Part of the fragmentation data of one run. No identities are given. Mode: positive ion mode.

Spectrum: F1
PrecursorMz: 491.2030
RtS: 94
Mz: [114.0370,144.0655,160.0426,162.0759,176.0703,193.0972,217.0641,271.1284,289.1394,307.1495,335.1053,411.6840,473.1935,482.1965,491.2021]
int: [158,89,999,179,177,40,129,96,141,92,61,56,37,77,246]

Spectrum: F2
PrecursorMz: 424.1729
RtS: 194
Mz: [91.0548,114.0371,127.0401,160.0427,163.1077,176.0703,217.0647,335.1062,352.1703]
int: [53,154,114,999,177,147,103,58,140]

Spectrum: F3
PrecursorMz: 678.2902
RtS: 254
Mz: [147.0916,359.0991,678.2889]
int: [999,191,724]

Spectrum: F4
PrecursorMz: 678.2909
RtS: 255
Mz: [147.0914,359.0996,456.7235,678.2894]
int: [999,197,56,723]

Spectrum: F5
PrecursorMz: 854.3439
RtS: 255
Mz: [147.0916,309.1261,353.1164,359.0993,678.2894]
int: [642,46,213,536,999]

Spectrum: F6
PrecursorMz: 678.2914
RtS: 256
Mz: [147.0916,359.0997,456.7236,678.2897]
int: [999,181,44,459]

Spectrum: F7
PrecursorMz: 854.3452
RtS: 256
Mz: [147.0915,309.1264,353.1159,359.0999,635.7699,678.2896]
int: [654,57,257,577,41,999]

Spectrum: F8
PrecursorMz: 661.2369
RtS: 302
Mz: [128.0526,136.0760,174.0582,177.1021,263.1212,309.1265,353.1163]
int: [100,60,393,67,78,999,157]

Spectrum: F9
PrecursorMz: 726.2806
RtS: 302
Mz: [116.0707,160.0427,174.0581,177.1026,263.1213,309.1267,353.1165,374.1698]
int: [160,480,479,89,101,403,999,82]

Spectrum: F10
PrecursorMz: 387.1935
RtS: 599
Mz: [83.0490,175.0155,231.0774,331.1300,387.1928]
int: [64,999,47,411,372]

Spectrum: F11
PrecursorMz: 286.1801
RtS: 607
Mz: [132.0443,159.0673,172.0743,184.0760,198.0912,286.1798]
int: [41,137,55,104,70,999]

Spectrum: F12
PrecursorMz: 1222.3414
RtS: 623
Mz: [441.1604,1219.6234,1219.9050,1222.3395]
int: [62,48,54,999]

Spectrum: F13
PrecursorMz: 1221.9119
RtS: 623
Mz: [441.1608,1219.7648]
int: [999,602]

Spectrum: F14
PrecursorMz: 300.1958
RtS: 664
Mz: [130.0657,144.0811,173.0831,184.0763,198.0915,212.1075,300.1953]
int: [52,82,195,86,138,72,999]

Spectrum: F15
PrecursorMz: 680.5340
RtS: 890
Mz: [231.1439,350.2577,353.2664,515.3953]
int: [54,198,999,141]

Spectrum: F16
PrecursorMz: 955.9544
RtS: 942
Mz: [581.2419,637.3046]
int: [287,999]

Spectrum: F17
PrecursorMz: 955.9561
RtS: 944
Mz: [581.2419,637.3043]
int: [278,999]

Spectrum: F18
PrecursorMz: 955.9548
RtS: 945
Mz: [581.2429,637.3041]
int: [291,999]

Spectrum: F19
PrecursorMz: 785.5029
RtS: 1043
Mz: [184.0728,785.4993]
int: [999,245]

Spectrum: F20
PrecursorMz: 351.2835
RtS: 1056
Mz: [86.0964,184.0736,262.2528,342.2775]
int: [167,999,403,45]

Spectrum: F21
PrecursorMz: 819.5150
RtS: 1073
Mz: [86.0963,184.0734,429.2404]
int: [40,999,690]

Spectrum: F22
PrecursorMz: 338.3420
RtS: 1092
Mz: [69.0701,81.0700,83.0856,95.0856,97.1008,111.0805,121.1015,135.1165,184.0731,321.3146,338.3416]
int: [71,89,203,94,139,52,73,62,173,180,999]

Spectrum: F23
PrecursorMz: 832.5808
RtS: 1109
Mz: [86.0965,184.0735,649.5170,832.5826]
int: [97,999,50,277]

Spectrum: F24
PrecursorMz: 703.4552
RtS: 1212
Mz: [184.0733,703.4537]
int: [999,365]

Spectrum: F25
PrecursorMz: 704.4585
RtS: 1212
Mz: [184.0732,704.4570]
int: [999,190]

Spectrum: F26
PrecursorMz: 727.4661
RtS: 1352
Mz: [184.0737,685.4350,725.5562]
int: [205,999,100]

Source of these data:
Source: Mus musculus
Instrument: impact II
Preparation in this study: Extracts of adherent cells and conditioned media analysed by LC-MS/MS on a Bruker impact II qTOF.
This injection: strain: LA-4; time: 24 h post exposure; treatment: exposed to B. thailandensis; material: conditioned medium
Dataset: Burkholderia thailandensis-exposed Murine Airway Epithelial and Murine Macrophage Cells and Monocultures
